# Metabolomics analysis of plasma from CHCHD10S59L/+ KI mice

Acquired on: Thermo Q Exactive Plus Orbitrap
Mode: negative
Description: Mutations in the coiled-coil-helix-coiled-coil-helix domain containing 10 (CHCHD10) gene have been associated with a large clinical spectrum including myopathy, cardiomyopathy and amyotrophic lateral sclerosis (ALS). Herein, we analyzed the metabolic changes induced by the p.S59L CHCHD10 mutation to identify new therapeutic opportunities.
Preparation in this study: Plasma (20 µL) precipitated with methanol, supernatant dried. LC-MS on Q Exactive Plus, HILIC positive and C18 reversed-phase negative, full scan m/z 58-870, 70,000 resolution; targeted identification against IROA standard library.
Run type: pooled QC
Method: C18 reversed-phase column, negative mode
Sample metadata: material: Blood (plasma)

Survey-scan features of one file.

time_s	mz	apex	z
45	831.252	1.8e5	-
45	782.283	1.7e5	2
45	749.336	1.6e5	2
46	814.776	9.9e5	1
46	696.821	7.2e5	1
46	830.750	5.2e5	1
46	866.789	4.6e5	1
46	752.730	4.3e5	-
46	796.757	4.3e5	-
46	748.834	3.7e5	1
46	822.717	3.6e5	-
46	762.763	3.6e5	-
46	807.291	3.4e5	-
46	674.861	3.4e5	-
46	799.302	3.2e5	-
46	782.828	3.1e5	-
46	815.278	3.0e5	1
46	789.271	2.9e5	-
46	731.316	2.8e5	-
46	742.848	2.4e5	-
46	157.011	2.2e5	-
46	825.311	2.1e5	-
46	646.853	2.0e5	-
46	232.986	1.9e5	-
46	848.770	1.1e6	1
46	730.815	1.1e6	1
46	448.832	1.0e6	-
46	780.782	9.8e5	1
46	600.780	9.1e5	1
46	822.762	8.2e5	1
46	832.796	7.0e5	-
46	722.827	7.0e5	1
46	198.944	4.7e5	-
46	532.793	4.3e5	-
46	765.310	3.5e5	2
46	380.844	3.3e5	-
46	857.258	3.3e5	1
46	774.296	3.0e5	-
46	841.284	2.9e5	1
46	680.847	2.8e5	-
46	670.813	2.5e5	-
46	534.791	2.3e5	-
46	724.781	1.7e5	-
46	867.291	1.7e5	-
46	834.297	1.6e5	-
46	746.789	1.0e6	-
46	296.883	7.2e5	-
46	212.920	5.5e5	-
46	865.743	4.8e5	1
46	773.297	3.7e5	-
46	713.794	3.4e5	-
46	222.049	3.2e5	-
46	791.815	3.1e5	-
46	450.830	3.1e5	-
46	739.303	2.6e5	-
46	754.728	2.5e5	-
46	678.802	2.4e5	-
46	97.011	2.0e5	-
46	705.309	2.0e5	-
46	770.749	1.9e5	-
46	754.775	4.5e5	-
46	781.284	2.5e5	-
47	241.092	3.8e5	-
47	375.985	3.0e5	-
47	527.934	2.6e5	-
47	640.819	2.0e5	-
47	611.896	1.8e5	-
47	699.856	5.2e5	-
47	173.104	4.5e5	-
47	788.898	3.4e5	-
47	391.959	3.3e5	-
47	767.843	2.8e5	-
47	292.003	2.8e5	-
47	132.922	2.4e5	-
47	187.996	2.2e5	-
47	359.990	2.2e5	-
47	459.947	2.2e5	-
47	851.805	1.9e5	-
47	579.927	1.9e5	-
47	239.065	1.9e5	-
47	459.926	1.8e5	-
47	511.939	1.8e5	-
47	443.952	1.7e5	-
47	443.973	1.7e5	-
47	820.847	1.7e5	-
47	427.977	1.6e5	-
48	395.957	9.6e5	1
48	500.974	9.6e5	1
48	568.961	8.1e5	-
48	516.947	7.7e5	-
48	652.923	6.7e5	-
48	199.033	5.3e5	-
48	615.894	5.2e5	-
48	636.949	5.1e5	1
48	156.027	5.1e5	-
48	380.972	4.8e5	-
48	720.911	4.7e5	-
48	307.998	4.4e5	-
48	668.897	3.9e5	-
48	736.884	3.7e5	-
48	552.987	3.6e5	-
48	704.936	3.6e5	-
48	579.854	3.4e5	-
48	715.830	3.2e5	-
48	600.909	3.2e5	-
48	240.010	3.1e5	-
48	804.872	3.0e5	-
48	783.818	2.6e5	-
48	532.921	2.6e5	-
48	323.971	2.5e5	-
48	856.884	1.9e5	-
48	751.869	1.8e5	-
48	543.909	1.8e5	-
48	772.923	1.7e5	-
48	835.830	1.6e5	-
48	345.941	1.6e5	-
48	417.012	1.1e6	-
48	479.919	8.8e5	1
48	229.023	8.7e5	-
48	584.935	7.8e5	1
48	485.000	6.4e5	-
48	448.960	6.1e5	-
48	563.880	6.1e5	-
48	631.868	5.6e5	-
48	297.011	5.3e5	-
48	359.918	4.0e5	-
48	405.975	3.9e5	1
48	683.882	3.3e5	-
48	647.842	3.2e5	-
48	620.975	2.0e5	-
48	609.937	1.9e5	-
48	511.867	1.9e5	-
48	599.920	1.7e5	-
48	322.013	6.7e5	-
48	547.906	6.4e5	-
48	495.893	5.7e5	-
48	463.945	4.9e5	-
48	337.988	4.4e5	1
48	473.962	3.6e5	1
48	531.932	3.4e5	-
48	428.034	2.3e5	-
48	557.924	2.3e5	1
48	286.103	2.2e5	-
48	489.936	2.1e5	-
48	421.949	2.0e5	-
48	457.989	1.8e5	-
48	443.879	1.6e5	-
48	427.905	5.8e5	-
48	254.026	5.6e5	-
48	292.059	4.6e5	-
48	275.956	4.1e5	-
48	271.004	3.9e5	-
48	390.001	3.7e5	-
48	319.977	2.8e5	-
48	202.012	2.7e5	-
48	541.950	2.6e5	-
48	360.046	2.3e5	-
48	387.964	2.1e5	-
48	625.911	2.1e5	-
48	511.995	1.8e5	-
49	168.027	5.2e5	-
49	310.064	3.5e5	-
49	214.033	3.0e5	-
49	304.003	2.9e5	-
49	378.051	2.7e5	-
49	313.113	2.4e5	-
49	444.007	2.3e5	-
49	394.025	2.1e5	-
49	371.991	1.8e5	-
49	433.989	1.8e5	-
49	462.013	1.6e5	-
49	242.075	1.1e6	-
49	236.015	7.0e5	-
49	590.025	2.7e5	-
49	377.011	2.1e5	-
49	91.027	1.9e5	-
49	207.968	8.1e5	-
49	309.023	6.2e5	-
49	361.037	1.8e5	-
49	569.935	1.8e5	-
49	318.081	1.6e5	-
49	349.999	5.0e5	-
49	417.986	4.5e5	-
49	79.956	4.2e5	-
49	282.011	2.6e5	-
49	485.974	2.4e5	-
49	501.948	2.0e5	-
49	429.009	2.0e5	-
49	574.051	1.6e5	-
50	266.037	7.0e5	-
50	232.026	6.8e5	-
50	334.025	6.8e5	-
50	83.012	5.1e5	-
50	214.023	4.8e5	-
50	402.012	3.6e5	-
50	386.063	3.5e5	-
50	522.037	3.3e5	-
50	454.050	3.2e5	-
50	361.024	2.8e5	-
50	376.999	2.4e5	-
